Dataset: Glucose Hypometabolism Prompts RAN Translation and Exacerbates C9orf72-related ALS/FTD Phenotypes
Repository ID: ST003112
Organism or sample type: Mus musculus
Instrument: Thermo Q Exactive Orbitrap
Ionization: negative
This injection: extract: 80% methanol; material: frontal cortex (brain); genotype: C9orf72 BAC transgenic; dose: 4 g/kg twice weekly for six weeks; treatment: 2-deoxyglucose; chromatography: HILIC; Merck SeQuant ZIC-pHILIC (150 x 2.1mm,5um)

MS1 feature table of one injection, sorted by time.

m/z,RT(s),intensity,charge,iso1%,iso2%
253.924,837,5.4e4,-,-,-
262.963,837,5.4e4,-,-,-
408.879,837,3.7e4,-,-,-
234.914,839,2.2e5,-,-,-
270.935,839,3.4e4,-,-,-
122.025,840,2.7e5,-,-,-
330.902,840,1.9e5,1,18,-
312.891,840,1.8e5,-,-,-
209.030,840,9.6e4,-,-,-
307.080,840,6.0e4,-,-,-
356.007,840,5.7e4,-,-,-
278.921,840,3.1e4,-,-,-
229.954,840,2.7e4,-,-,-
235.913,840,2.6e4,-,-,-
259.013,841,2.1e5,-,-,-
348.912,841,9.1e4,-,-,-
206.031,841,5.0e4,-,-,-
139.007,841,4.2e4,-,-,-
505.988,841,4.0e4,-,-,-
356.898,841,3.1e4,-,-,-
175.946,841,2.9e4,-,-,-
154.975,843,2.4e5,-,-,-
195.992,843,2.1e5,-,-,-
124.007,843,1.3e5,-,-,-
127.004,843,8.2e4,-,-,-
232.952,843,6.2e4,-,-,-
152.002,843,5.2e4,-,-,-
189.040,843,5.1e4,-,-,-
254.991,843,5.0e4,-,-,-
310.930,843,4.5e4,-,-,-
273.008,843,4.4e4,-,-,-
135.945,843,3.1e4,-,-,-
202.943,843,3.0e4,-,-,-
260.976,844,4.5e4,-,-,-
208.935,844,3.6e4,-,-,-
193.997,845,6.0e4,-,-,-
218.013,845,5.1e4,-,-,-
118.999,846,7.4e4,-,-,-
125.900,846,7.0e4,-,-,-
203.056,846,6.3e4,-,-,-
350.860,846,3.8e4,-,-,-
254.034,846,3.6e4,-,-,-
459.066,848,1.6e5,1,15,-
131.082,848,6.5e4,-,-,-
390.981,848,6.1e4,-,-,-
149.009,848,4.0e4,-,-,-
500.083,849,3.8e4,-,-,-
235.046,849,3.3e4,-,-,-
313.004,850,1.1e5,-,-,-
181.014,850,1.1e5,-,-,-
588.075,850,1.1e5,1,17,-
489.076,850,1.0e5,1,19,-
213.007,850,1.0e5,-,-,-
539.004,850,2.8e4,-,-,-
212.075,851,6.6e4,-,-,-
258.921,851,4.0e4,-,-,-
312.008,851,2.8e4,-,-,-
443.016,853,2.5e5,1,15,23
135.045,853,9.4e4,-,-,-
479.037,853,4.2e4,-,-,-
521.020,853,2.7e4,-,-,-
461.027,854,2.5e5,1,17,-
511.105,854,6.1e4,-,-,-
400.066,854,4.3e4,-,-,-
241.980,855,1.7e5,-,-,-
127.004,855,7.9e4,-,-,-
475.087,855,5.4e4,-,-,-
303.227,855,4.6e4,-,-,-
705.151,855,4.1e4,-,-,-
415.076,855,3.9e4,-,-,-
123.028,855,2.8e4,-,-,-
629.156,856,2.8e5,1,25,-
403.009,856,1.7e5,1,22,-
114.936,856,1.4e5,-,-,-
75.773,856,8.1e4,-,-,-
125.900,856,7.4e4,-,-,-
141.019,856,6.3e4,-,-,-
727.133,856,5.5e4,-,-,-
227.202,856,4.9e4,-,-,-
407.068,856,3.7e4,-,-,-
519.017,856,2.9e4,-,-,-
487.024,856,2.9e4,-,-,-
665.069,858,5.6e4,-,-,-
529.098,858,5.2e4,-,-,-
341.040,858,4.3e4,-,-,-
119.030,858,3.8e4,-,-,-
503.045,858,3.0e4,-,-,-
122.025,859,2.7e5,-,-,-
495.110,859,8.7e4,-,-,-
565.098,859,4.4e4,-,-,-
607.123,859,4.0e4,-,-,-
285.056,859,3.4e4,-,-,-
226.036,859,3.2e4,-,-,-
303.069,860,1.4e5,-,-,-
423.043,860,1.1e5,-,-,-
443.098,860,6.2e4,-,-,-
485.035,860,5.4e4,-,-,-
381.061,860,5.3e4,-,-,-
651.138,860,5.3e4,-,-,-
347.047,860,5.2e4,-,-,-
294.029,860,3.5e4,-,-,-
141.092,860,3.5e4,-,-,-
429.051,860,3.3e4,-,-,-
169.051,860,3.1e4,-,-,-
257.176,860,3.0e4,-,-,-
157.062,860,2.9e4,-,-,-
441.082,860,2.5e4,-,-,-
332.031,861,8.2e4,-,-,-
261.008,861,4.1e4,-,-,-
329.028,861,3.2e4,-,-,-
142.014,861,2.7e4,-,-,-
302.940,863,3.1e4,-,-,-
374.986,863,2.8e4,-,-,-
87.020,864,7.1e4,-,-,-
159.114,865,1.2e5,-,-,-
175.999,865,6.4e4,-,-,-
198.992,865,4.0e4,-,-,-
216.985,868,5.1e4,-,-,-
593.158,869,7.6e4,1,25,-
426.022,869,3.2e4,-,-,-
356.898,869,2.6e4,-,-,-
139.040,870,4.4e4,-,-,-
271.057,871,2.2e5,1,11,-
252.924,871,1.5e5,-,-,-
330.902,871,5.3e4,-,-,-
260.078,871,4.1e4,-,-,-
273.883,871,3.9e4,-,-,-
130.051,873,1.8e5,-,-,-
168.981,873,1.5e5,-,-,-
127.004,873,7.7e4,-,-,-
340.931,873,5.7e4,-,-,-
96.987,873,3.1e4,-,-,-
348.914,873,3.1e4,-,-,-
393.079,873,3.1e4,-,-,-
198.954,873,3.0e4,-,-,-
387.045,873,2.6e4,-,-,-
207.992,873,2.5e4,-,-,-
210.972,874,2.3e5,-,-,-
262.953,874,1.8e5,-,-,-
366.927,874,1.3e5,-,-,-
229.046,874,1.3e5,-,-,-
365.930,874,3.9e4,-,-,-
289.949,874,2.8e4,-,-,-
138.987,874,2.6e4,-,-,-
288.950,875,3.3e5,-,-,-
471.066,875,1.8e5,1,15,-
323.081,875,1.3e5,1,17,-
287.953,875,7.8e4,-,-,-
306.005,875,7.4e4,-,-,-
209.976,875,5.7e4,-,-,-
132.995,875,4.9e4,-,-,-
270.939,875,4.3e4,-,-,-
444.904,875,3.1e4,-,-,-
351.057,877,1.3e5,1,12,-
241.002,877,1.1e5,-,-,-
111.020,878,3.2e5,-,-,-
122.025,878,2.7e5,-,-,-
244.952,878,9.5e4,-,-,-
166.975,879,3.2e5,-,-,-
387.035,879,1.4e5,-,-,-
322.930,879,5.0e4,-,-,-
206.039,879,3.7e4,-,-,-
182.997,879,2.7e4,-,-,-
604.070,881,2.1e5,1,22,-
264.942,881,1.8e5,-,-,-
210.992,881,4.3e4,-,-,-
463.999,881,3.6e4,-,-,-
194.937,882,2.6e5,-,-,-
216.909,882,1.3e5,-,-,-
288.987,882,8.9e4,-,-,-
272.914,882,6.0e4,-,-,-
254.904,882,5.5e4,-,-,-
272.008,882,4.4e4,-,-,-
176.933,882,4.3e4,-,-,-
200.944,882,3.8e4,-,-,-
272.992,882,3.1e4,-,-,-
222.992,882,2.8e4,-,-,-
98.956,883,2.9e5,-,-,-
271.925,883,2.3e5,1,20,-
272.922,883,2.2e5,-,-,-
330.892,883,2.2e5,1,17,16
196.923,883,1.2e5,-,-,-
253.914,883,9.8e4,-,-,-
254.912,883,8.8e4,-,-,-
167.504,883,6.5e4,-,-,-
97.959,883,5.1e4,-,-,-
218.944,883,4.8e4,-,-,-
175.937,883,4.7e4,-,-,-
178.963,883,4.5e4,-,-,-
286.971,883,3.3e4,-,-,-
158.009,885,8.3e4,-,-,-
216.919,885,4.0e4,-,-,-
408.869,885,3.1e4,-,-,-
426.879,886,1.2e5,1,19,-
187.025,886,1.1e5,-,-,-
404.043,886,4.7e4,-,-,-
344.029,887,1.2e5,-,-,-
357.998,887,4.2e4,-,-,-
350.860,887,3.9e4,-,-,-
196.895,887,2.9e4,-,-,-
272.883,888,1.7e5,-,-,-
139.007,888,4.6e4,-,-,-
298.024,888,4.3e4,-,-,-
135.945,888,3.4e4,-,-,-
354.061,888,3.1e4,-,-,-
195.906,890,6.2e4,-,-,-
275.017,890,3.8e4,-,-,-
202.943,891,4.5e4,-,-,-
535.084,891,3.6e4,-,-,-
228.051,892,1.3e5,-,-,-
336.898,892,6.5e4,-,-,-
229.954,892,4.1e4,-,-,-
274.964,892,3.0e4,-,-,-
254.991,892,2.7e4,-,-,-
174.947,894,3.2e5,-,-,-
293.045,894,2.1e5,1,9,-
189.040,894,1.4e5,-,-,-
247.953,894,4.3e4,-,-,-
274.057,894,3.8e4,-,-,-
234.914,895,1.2e5,-,-,-
348.912,895,5.5e4,-,-,-
119.031,895,3.3e4,-,-,-
252.924,896,3.0e5,-,-,-
94.981,896,3.0e5,-,-,-
330.902,896,1.2e5,1,16,-
390.913,896,8.8e4,-,-,-
139.970,896,7.1e4,-,-,-
254.884,896,3.9e4,-,-,-
253.924,896,3.1e4,-,-,-
312.891,898,9.8e4,-,-,-
369.590,898,4.8e4,-,-,-
740.187,898,3.3e4,-,-,-
468.890,898,2.7e4,-,-,-
215.994,899,3.5e4,-,-,-
363.035,899,3.0e4,-,-,-
168.067,899,2.9e4,-,-,-
138.975,900,5.4e4,-,-,-
230.151,900,2.5e4,-,-,-
254.982,902,9.7e4,-,-,-
328.044,902,4.4e4,-,-,-
340.931,903,2.8e4,-,-,-
132.030,904,2.4e5,-,-,-
232.979,904,2.2e5,-,-,-
232.925,904,7.6e4,-,-,-
246.992,904,4.9e4,-,-,-
310.902,904,3.4e4,-,-,-
482.939,904,3.3e4,-,-,-
319.063,905,2.9e5,1,11,7
208.934,905,2.1e5,-,-,-
358.054,905,1.6e5,1,12,-
235.953,905,1.2e5,-,-,-
227.101,905,1.1e5,-,-,-
200.986,905,1.0e5,-,-,-
404.131,905,8.3e4,1,16,-
210.932,905,8.0e4,-,-,-
307.080,905,5.6e4,-,-,-
404.962,905,4.9e4,-,-,-
219.051,905,3.9e4,-,-,-
265.057,905,3.3e4,-,-,-
313.931,905,2.7e4,-,-,-
151.040,907,1.1e5,-,-,-
154.947,907,5.9e4,-,-,-
241.086,907,4.2e4,-,-,-
286.912,907,3.7e4,-,-,-
313.186,907,3.3e4,-,-,-
216.928,907,3.3e4,-,-,-
304.061,908,5.1e4,-,-,-
525.019,909,3.2e4,-,-,-
173.000,911,5.5e4,-,-,-
276.931,911,5.3e4,-,-,-
181.062,911,2.7e4,-,-,-
125.900,912,6.9e4,-,-,-
119.038,912,5.0e4,-,-,-
340.924,912,3.4e4,-,-,-
135.031,912,3.4e4,-,-,-
83.025,913,3.8e4,-,-,-
143.046,913,3.3e4,-,-,-
270.102,914,2.0e5,-,-,-
137.003,914,1.5e5,-,-,-
98.967,914,8.6e4,-,-,-
152.996,914,3.5e4,-,-,-
115.040,916,3.2e5,-,-,-
144.111,916,3.7e4,-,-,-
134.025,916,3.7e4,-,-,-
332.960,916,3.6e4,-,-,-
112.015,916,2.9e4,-,-,-
129.014,916,2.8e4,-,-,-
191.031,917,1.4e5,-,-,-
213.002,917,9.8e4,-,-,-
291.027,917,4.6e4,-,-,-
273.010,917,3.1e4,-,-,-
405.028,917,2.9e4,-,-,-
149.035,917,2.5e4,-,-,-
174.992,918,1.4e5,-,-,-
191.005,918,7.1e4,-,-,-
155.071,918,4.9e4,-,-,-
449.952,918,4.5e4,-,-,-
288.988,918,4.1e4,-,-,-
262.057,918,3.8e4,-,-,-
154.051,920,6.6e4,-,-,-
273.023,920,5.1e4,-,-,-
179.045,920,4.6e4,-,-,-
153.056,920,2.6e4,-,-,-
132.982,921,5.8e4,-,-,-
109.029,921,4.1e4,-,-,-
218.006,921,3.4e4,-,-,-
111.020,922,3.3e5,-,-,-
371.974,922,2.8e5,-,-,-
450.948,922,1.7e5,1,20,-
125.900,922,6.8e4,-,-,-
135.031,922,4.4e4,-,-,-
310.978,922,3.9e4,-,-,-
293.997,923,2.1e5,-,-,-
127.004,923,9.9e4,-,-,-
191.036,923,4.4e4,-,-,-
157.014,925,3.3e4,-,-,-
152.046,925,2.5e4,-,-,-
175.025,926,2.0e5,-,-,-
139.015,926,5.7e4,-,-,-
108.045,927,7.6e4,-,-,-
209.009,927,2.7e4,-,-,-
422.087,928,1.5e5,1,16,-
194.027,928,5.3e4,-,-,-
167.046,928,4.2e4,-,-,-
190.659,928,4.1e4,-,-,-
191.384,928,3.7e4,-,-,-
217.016,928,3.7e4,-,-,-
139.051,928,3.5e4,-,-,-
191.048,928,2.9e4,-,-,-
191.008,930,1.3e5,-,-,-
183.102,930,3.0e4,-,-,-
160.061,930,2.9e4,-,-,-
111.020,931,3.3e5,1,7,-
112.999,931,2.9e5,-,-,-
191.013,931,2.7e5,-,-,-
123.902,931,1.6e5,-,-,-
191.034,931,8.6e4,-,-,-
116.035,932,3.5e5,-,-,-
191.088,932,1.6e5,-,-,-
269.518,932,4.2e4,-,-,-
484.048,933,9.1e4,1,22,-
135.031,933,4.0e4,-,-,-
100.004,935,8.4e4,-,-,-
119.030,935,4.6e4,-,-,-
636.178,935,3.7e4,-,-,-
118.041,935,3.0e4,-,-,-
369.198,935,2.9e4,-,-,-
293.063,936,4.3e4,-,-,-
170.082,936,3.5e4,-,-,-
152.072,936,3.4e4,-,-,-
129.030,936,3.2e4,-,-,-
191.091,937,9.7e4,-,-,-
125.900,937,6.0e4,-,-,-
271.081,937,5.5e4,-,-,-
174.102,937,5.2e4,-,-,-
337.111,937,4.1e4,-,-,-
638.031,937,3.2e4,-,-,-
213.150,937,3.0e4,-,-,-
112.999,938,2.8e5,-,-,-
127.015,938,2.7e5,-,-,-
131.082,938,1.9e5,-,-,-
190.951,938,1.4e5,-,-,-
137.036,938,1.3e5,-,-,-
120.035,940,9.2e4,-,-,-
117.056,940,6.7e4,-,-,-
173.082,940,5.7e4,-,-,-
150.056,940,5.1e4,-,-,-
214.969,940,5.0e4,-,-,-
255.107,941,1.7e5,-,-,-
114.936,941,1.1e5,-,-,-
318.511,941,3.5e4,-,-,-
133.052,943,2.9e4,-,-,-
320.978,945,2.6e5,1,7,-
159.985,945,1.0e5,-,-,-
125.900,945,4.4e4,-,-,-
342.960,945,3.5e4,-,-,-
142.051,946,1.4e5,-,-,-
161.009,950,1.2e5,-,-,-
138.031,950,2.8e4,-,-,-
87.045,951,3.9e4,-,-,-
252.924,952,6.8e4,-,-,-
125.900,954,4.6e4,-,-,-
234.913,954,3.3e4,-,-,-
116.983,956,1.1e5,-,-,-
338.988,959,1.6e5,-,-,-
119.030,959,3.2e4,-,-,-
330.901,959,2.8e4,-,-,-
432.126,960,1.7e5,1,21,-
406.902,960,1.1e5,-,-,-
171.020,960,4.2e4,-,-,-
240.871,960,2.6e4,-,-,-
223.025,964,3.1e4,-,-,-
135.031,964,2.9e4,-,-,-
404.131,965,6.0e4,-,-,-
216.981,965,5.6e4,-,-,-
209.030,967,2.9e4,-,-,-
299.006,967,2.8e4,-,-,-
191.005,968,2.7e4,-,-,-
125.900,969,4.8e4,-,-,-
579.027,971,4.9e4,-,-,-
